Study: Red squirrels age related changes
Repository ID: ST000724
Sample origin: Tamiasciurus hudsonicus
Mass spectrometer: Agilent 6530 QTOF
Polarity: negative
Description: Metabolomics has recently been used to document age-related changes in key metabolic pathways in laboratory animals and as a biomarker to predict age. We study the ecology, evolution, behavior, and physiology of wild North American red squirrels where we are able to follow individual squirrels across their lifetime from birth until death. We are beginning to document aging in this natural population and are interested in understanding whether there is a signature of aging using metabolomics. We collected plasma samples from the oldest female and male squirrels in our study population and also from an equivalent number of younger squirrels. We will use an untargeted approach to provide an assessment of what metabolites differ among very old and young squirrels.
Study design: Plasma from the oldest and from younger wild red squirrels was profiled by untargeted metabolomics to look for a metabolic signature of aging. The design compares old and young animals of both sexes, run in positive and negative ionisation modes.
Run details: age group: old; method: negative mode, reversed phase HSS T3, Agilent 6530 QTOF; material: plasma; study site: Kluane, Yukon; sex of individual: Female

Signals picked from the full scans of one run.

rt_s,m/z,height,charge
1622,102.953,2.3e3,-
1623,764.551,1.7e3,-
1625,665.537,4.2e3,1
1627,744.586,1.8e3,-
1630,835.646,3.1e3,1
1630,981.650,2.0e3,1
1630,715.368,1.7e3,1
1630,903.635,1.6e3,1
1631,913.663,4.6e3,1
1631,846.679,6.7e3,1
1631,173.928,5.2e3,-
1632,159.947,1.8e3,-
1632,164.920,1.5e3,-
1638,764.549,1.5e3,1
1639,741.565,2.1e3,1
1639,731.538,2.7e3,1
1639,785.410,2.2e3,1
1639,164.921,1.6e3,-
1639,479.321,1.6e3,-
1640,667.308,1.7e3,1
1641,230.871,1.6e3,-
1643,600.324,5.6e3,-
1643,814.586,4.4e3,1
1643,102.933,3.0e3,-
1643,102.954,2.4e3,-
1643,718.610,2.6e3,1
1644,289.919,1.6e3,-
1644,164.924,1.5e3,-
1646,846.661,2.8e3,1
1647,886.651,2.7e3,1
1647,942.640,2.2e3,1
1648,698.630,5.5e3,1
1648,101.024,2.8e3,-
1648,856.687,2.0e3,-
1649,782.571,1.8e3,1
1651,164.919,1.5e3,-
1652,102.933,3.0e3,-
1652,102.954,2.2e3,-
1654,755.550,2.4e3,-
1654,750.555,2.0e3,1
